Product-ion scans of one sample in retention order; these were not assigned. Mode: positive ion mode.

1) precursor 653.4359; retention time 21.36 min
#m/e  RA
127.111  24.7
255.205  26.5
273.225  35.6
274.225  20.6
283.208  12.5
301.216  100.0
302.218  32.8
317.210  37.3
319.225  37.5
320.224  12.9

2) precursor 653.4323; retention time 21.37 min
#m/e  RA
109.100  10.9
127.114  22.1
255.210  22.5
273.221  31.6
274.224  9.5
291.233  14.1
301.213  100.0
302.219  18.5
317.209  35.0
319.228  22.4

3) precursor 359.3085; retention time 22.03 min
#m/e  RA
71.085  100.0
81.069  47.9
83.085  39.8
85.101  75.6
95.085  79.9
97.100  49.5
109.100  63.9
111.116  21.1
123.116  25.3
267.269  31.2

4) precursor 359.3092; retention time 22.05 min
#m/e  RA
67.054  23.5
71.085  100.0
81.069  58.2
83.086  39.5
85.101  78.9
95.086  74.3
97.103  24.4
109.099  51.6
267.266  27.5
341.302  25.9

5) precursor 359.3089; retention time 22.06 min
#m/e  RA
71.086  100.0
81.069  43.4
83.085  27.2
85.101  88.9
95.086  75.2
97.101  30.4
109.101  59.0
123.115  22.9
267.265  25.1
341.299  21.9

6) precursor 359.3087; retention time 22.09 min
#m/e  RA
69.070  18.3
71.085  100.0
81.069  38.2
83.085  23.5
85.101  66.2
95.085  47.4
97.101  31.7
109.101  32.4
123.115  23.1
341.302  20.8

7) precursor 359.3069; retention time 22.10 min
#m/e  RA
67.053  25.9
71.085  90.0
81.069  49.1
83.085  30.5
85.101  77.1
95.086  100.0
97.102  43.8
109.100  50.7
111.115  19.2
267.268  32.0

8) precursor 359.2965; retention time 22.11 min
#m/e  RA
71.084  100.0
81.069  50.6
83.085  42.3
85.100  86.1
95.085  78.5
97.100  33.4
99.118  28.9
109.102  50.9
123.115  20.4
267.264  23.4

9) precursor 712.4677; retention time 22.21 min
#m/e  RA
161.127  13.2
179.106  9.6
231.142  11.9
255.211  15.9
273.230  10.8
283.202  8.9
301.214  100.0
302.219  18.1
317.207  9.7
319.227  23.6

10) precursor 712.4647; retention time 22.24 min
#m/e  RA
159.115  15.7
161.136  23.4
245.162  10.3
255.212  40.7
273.215  11.8
283.204  9.7
301.214  100.0
302.227  28.0
317.210  15.9
319.219  26.9

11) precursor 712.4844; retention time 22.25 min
#m/e  RA
147.111  7.0
159.117  7.9
161.131  14.3
255.207  23.8
255.251  8.6
283.203  11.8
301.216  100.0
302.218  14.8
317.208  17.3
319.221  9.5

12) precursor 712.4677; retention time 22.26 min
#m/e  RA
161.129  41.9
219.134  13.5
255.214  27.9
273.216  13.9
283.212  18.4
284.210  10.4
301.216  100.0
302.217  28.7
317.207  14.6
319.227  11.0

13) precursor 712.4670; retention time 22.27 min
#m/e  RA
159.117  15.3
161.132  27.8
189.084  6.8
255.207  18.1
265.197  7.6
283.206  19.0
301.218  100.0
302.222  17.1
317.210  16.2
319.225  13.2

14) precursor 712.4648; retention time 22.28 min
#m/e  RA
161.131  26.2
245.151  10.9
255.209  28.1
273.219  8.3
283.195  21.9
283.247  8.6
301.216  100.0
302.220  25.8
317.214  14.1
319.222  9.7

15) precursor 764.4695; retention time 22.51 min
#m/e  RA
341.205  15.1
643.438  26.1
644.437  16.6
703.440  62.8
703.475  65.6
704.446  45.6
704.492  36.5
704.563  16.6
705.458  14.4
764.470  100.0

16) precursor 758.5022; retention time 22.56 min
#m/e  RA
127.113  17.9
255.211  16.8
257.225  18.6
273.219  39.3
301.216  100.0
302.220  16.9
303.228  61.7
319.223  42.1
603.439  37.8
604.435  19.9

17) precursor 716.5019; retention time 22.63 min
#m/e  RA
127.112  18.4
255.212  11.1
273.220  27.7
283.204  10.4
301.213  100.0
302.218  19.1
303.236  23.1
319.224  46.0
621.451  13.4
639.456  12.5

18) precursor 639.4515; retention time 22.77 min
#m/e  RA
127.112  29.3
255.212  19.5
273.218  39.0
301.218  100.0
302.220  27.9
303.230  48.0
304.244  13.5
319.225  31.0
321.261  13.9
621.443  18.0

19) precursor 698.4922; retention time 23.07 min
#m/e  RA
127.110  17.9
179.108  17.4
255.215  16.6
273.221  36.4
301.215  100.0
302.219  13.3
303.237  34.0
319.223  27.0
603.438  23.2
604.451  14.6

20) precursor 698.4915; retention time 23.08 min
#m/e  RA
255.215  16.3
257.226  36.9
273.219  41.1
285.224  17.7
301.216  100.0
302.217  16.0
303.227  26.3
319.230  19.2
603.434  26.1
604.451  15.6

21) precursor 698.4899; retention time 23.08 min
#m/e  RA
127.109  37.5
257.230  25.3
273.230  24.2
283.202  18.7
285.223  18.5
301.214  100.0
302.220  28.5
303.230  61.6
319.226  36.8
603.437  62.8

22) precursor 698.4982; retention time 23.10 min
#m/e  RA
127.111  18.8
233.150  16.8
255.209  29.3
257.234  21.4
273.218  47.7
283.205  19.5
301.216  100.0
303.233  24.1
319.229  29.2
603.434  33.3

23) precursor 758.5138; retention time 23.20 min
#m/e  RA
127.114  18.2
233.150  16.9
257.233  21.0
273.220  23.4
301.216  100.0
302.222  27.8
303.232  76.1
304.237  29.1
319.229  32.4
320.226  21.6

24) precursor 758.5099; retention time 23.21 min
#m/e  RA
127.112  28.8
179.105  19.9
255.211  32.3
257.227  32.6
273.219  30.2
285.221  19.9
301.216  100.0
302.220  24.4
303.233  59.1
319.229  63.0

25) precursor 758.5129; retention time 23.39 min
#m/e  RA
127.114  14.2
257.230  26.1
273.223  28.9
285.218  22.2
301.215  100.0
302.217  25.6
303.231  79.7
304.224  18.1
319.224  46.7
320.228  24.0

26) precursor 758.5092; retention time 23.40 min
#m/e  RA
179.105  14.3
255.214  22.6
257.222  17.0
273.220  32.8
285.213  18.6
301.217  100.0
302.224  19.6
303.231  64.7
304.240  16.0
319.227  58.1

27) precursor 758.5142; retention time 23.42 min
#m/e  RA
233.152  15.6
247.168  17.9
257.222  15.4
273.220  20.7
301.216  100.0
302.220  19.7
303.230  66.6
304.233  17.3
319.224  46.1
320.222  13.6

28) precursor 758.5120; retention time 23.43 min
#m/e  RA
255.213  12.2
257.226  16.9
273.217  24.6
283.201  10.4
285.215  13.5
301.217  100.0
302.218  16.6
303.233  49.8
319.228  49.9
320.223  15.6

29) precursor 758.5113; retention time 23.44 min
#m/e  RA
179.106  10.1
255.209  20.9
257.220  22.1
273.220  23.6
285.224  12.6
301.216  100.0
302.219  14.5
303.232  52.9
304.236  13.5
319.224  43.8

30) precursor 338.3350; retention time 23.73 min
#m/e  RA
69.070  63.7
71.086  43.8
81.069  32.2
83.085  100.0
95.085  37.7
97.064  27.4
97.101  58.8
100.074  30.6
114.091  27.6
135.117  30.9

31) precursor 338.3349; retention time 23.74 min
#m/e  RA
69.070  72.9
81.070  28.1
83.085  100.0
95.087  34.6
97.100  65.3
100.075  34.7
111.118  31.7
114.091  41.7
121.101  27.6
135.116  25.9

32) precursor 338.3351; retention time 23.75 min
#m/e  RA
69.070  69.6
71.085  50.7
81.068  54.3
83.085  100.0
95.085  46.8
97.101  88.7
109.101  40.9
111.116  45.8
114.092  44.5
135.115  42.8

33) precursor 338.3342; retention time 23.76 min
#m/e  RA
69.070  70.9
71.085  34.7
81.070  35.6
83.085  100.0
85.100  42.3
97.101  80.2
100.076  42.5
109.100  37.0
114.091  43.4
135.116  33.3

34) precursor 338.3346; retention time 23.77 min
#m/e  RA
69.071  51.5
83.085  100.0
85.100  29.7
95.085  43.5
97.101  84.6
100.075  33.4
111.114  41.7
114.091  42.4
121.101  34.7
135.115  38.9

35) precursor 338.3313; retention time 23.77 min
#m/e  RA
69.069  74.5
71.085  51.5
81.069  41.9
83.086  100.0
95.086  52.4
97.100  97.3
109.099  44.5
111.080  46.0
114.091  62.6
121.100  49.0

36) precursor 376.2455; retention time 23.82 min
#m/e  RA
209.123  48.8
292.197  72.6
293.187  36.9
302.185  100.0
302.373  40.5
303.262  32.7

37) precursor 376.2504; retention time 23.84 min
#m/e  RA
151.118  31.9
209.126  44.2
275.176  41.1
292.210  65.0
293.190  42.9
302.178  100.0

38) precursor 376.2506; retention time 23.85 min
#m/e  RA
208.144  25.6
218.115  25.1
292.190  66.3
293.198  28.1
294.190  28.1
302.178  100.0
358.299  36.7

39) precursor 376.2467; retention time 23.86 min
#m/e  RA
109.097  26.6
208.139  31.7
210.150  35.2
255.265  26.1
292.200  79.9
293.181  53.8
302.189  100.0
358.256  49.3

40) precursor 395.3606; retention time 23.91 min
#m/e  RA
123.116  5.9
145.101  6.3
147.111  7.8
159.113  9.6
247.241  7.7
302.206  5.1
376.258  100.0
377.261  88.6
377.401  5.8
378.263  10.7

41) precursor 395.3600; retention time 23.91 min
#m/e  RA
81.069  6.8
95.086  9.7
106.082  4.9
145.098  5.9
147.115  8.7
159.119  8.6
376.257  100.0
377.263  73.9
378.266  9.2
395.366  9.7

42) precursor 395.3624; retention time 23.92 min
#m/e  RA
81.069  13.7
95.088  11.8
131.087  11.4
145.099  17.7
147.112  9.3
149.139  7.9
159.118  9.2
376.261  99.7
377.259  100.0
378.271  19.6

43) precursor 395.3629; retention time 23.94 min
#m/e  RA
81.066  10.6
109.103  9.2
123.080  7.5
145.102  8.0
147.115  8.5
159.118  13.7
376.263  100.0
377.261  84.0
378.256  17.5
395.359  12.3

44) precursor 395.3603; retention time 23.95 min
#m/e  RA
81.073  11.6
107.086  8.2
123.116  8.2
145.101  10.2
147.119  10.9
159.114  10.9
376.259  100.0
377.257  77.8
377.305  27.0
378.265  8.2

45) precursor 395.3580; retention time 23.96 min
#m/e  RA
81.071  17.5
93.068  12.6
107.083  13.1
109.104  16.5
145.101  13.1
159.117  12.7
376.258  100.0
377.261  81.8
378.265  13.9
395.361  12.5

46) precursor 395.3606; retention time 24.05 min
#m/e  RA
81.071  10.1
83.082  11.0
137.131  8.1
145.101  10.3
147.123  11.1
159.117  14.3
199.161  8.5
376.260  100.0
377.263  85.0
395.359  12.1

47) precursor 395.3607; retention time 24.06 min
#m/e  RA
81.069  16.6
95.086  14.7
145.101  13.4
147.113  11.0
159.114  13.1
161.133  13.3
376.259  100.0
377.255  84.8
378.259  15.1
395.366  13.4

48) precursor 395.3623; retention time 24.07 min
#m/e  RA
81.069  8.3
95.085  9.7
133.103  11.7
145.099  13.5
159.115  21.3
173.134  9.3
293.177  10.3
376.259  100.0
377.262  84.4
378.267  14.7

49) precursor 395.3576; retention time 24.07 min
#m/e  RA
69.072  9.4
95.084  11.1
105.070  9.7
145.100  25.0
147.114  11.1
159.124  12.8
376.255  100.0
377.259  72.2
378.261  13.2
395.359  14.6

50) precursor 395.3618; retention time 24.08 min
#m/e  RA
81.068  18.0
95.086  15.1
105.070  11.3
133.101  15.6
145.100  20.8
159.115  18.3
376.259  100.0
377.261  75.4
378.270  11.7
395.365  15.4

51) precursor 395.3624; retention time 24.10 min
#m/e  RA
81.069  20.9
85.102  11.5
95.089  12.6
107.082  10.5
145.101  12.7
147.117  17.6
159.120  12.6
376.258  100.0
377.260  69.0
395.365  17.5

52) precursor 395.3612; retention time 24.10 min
#m/e  RA
81.067  18.6
95.088  13.5
107.087  11.4
133.101  11.7
145.099  32.9
147.116  26.6
159.117  19.3
376.259  100.0
377.261  83.8
395.363  18.7

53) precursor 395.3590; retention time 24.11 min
#m/e  RA
81.068  11.2
83.087  10.0
95.084  15.7
133.098  14.6
145.104  19.8
147.128  10.6
159.115  13.0
376.259  100.0
377.260  77.2
395.360  15.4

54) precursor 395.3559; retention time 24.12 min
#m/e  RA
71.085  14.5
81.067  18.8
109.100  15.6
111.118  14.5
145.097  23.3
147.112  14.1
159.114  21.7
376.260  99.6
377.261  100.0
395.356  16.6

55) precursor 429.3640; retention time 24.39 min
#m/e  RA
69.068  59.1
85.102  51.9
95.088  38.2
107.080  45.4
109.103  52.7
157.101  39.8
175.111  52.3
201.154  39.8
393.351  46.2
411.358  100.0

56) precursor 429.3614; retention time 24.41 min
#m/e  RA
81.068  72.9
83.086  44.3
85.100  42.5
95.086  79.3
97.100  35.4
109.102  34.6
175.109  66.1
271.200  58.2
393.364  35.4
411.356  100.0

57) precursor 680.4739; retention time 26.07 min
#m/e  RA
551.338  12.7
552.340  6.6
607.390  47.0
608.379  17.4
609.379  4.8
663.450  100.0
664.448  49.3
664.786  5.0
665.453  7.0

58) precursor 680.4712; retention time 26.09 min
#m/e  RA
345.260  4.2
495.243  5.1
496.311  4.6
551.333  11.6
607.386  45.3
608.389  15.3
609.383  5.0
663.453  100.0
664.456  58.9
665.464  17.7

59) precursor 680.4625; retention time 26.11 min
#m/e  RA
551.335  11.0
607.388  40.1
607.588  6.3
608.378  16.3
608.438  8.6
608.504  5.4
663.456  100.0
663.738  4.2
664.461  57.2
665.444  14.7

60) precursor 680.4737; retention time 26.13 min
#m/e  RA
495.241  6.2
551.324  17.6
551.396  8.3
607.397  45.3
608.417  17.5
609.414  8.5
663.452  100.0
663.680  4.7
664.449  59.4
665.450  17.3

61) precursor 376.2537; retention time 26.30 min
#m/e  RA
209.124  5.3
292.224  7.2
293.187  10.3
302.183  14.9
358.243  6.3
376.257  100.0

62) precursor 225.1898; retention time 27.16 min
#m/e  RA
69.069  5.5
95.060  50.5
96.069  15.7
110.083  7.7
121.078  9.1
123.088  12.1
137.105  8.0
207.184  100.0
207.234  11.9
208.188  10.8

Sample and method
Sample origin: Eremophila obliquisepala
Mass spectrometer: micrOTOF-Q II
Study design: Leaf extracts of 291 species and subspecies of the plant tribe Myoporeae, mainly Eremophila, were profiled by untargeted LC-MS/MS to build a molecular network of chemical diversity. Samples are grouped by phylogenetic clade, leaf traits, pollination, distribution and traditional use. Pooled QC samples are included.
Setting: eremean
Material: leaf extract
Phylogenetic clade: h12
Title: Plant tribe Myoporeae: 291 species and subspecies
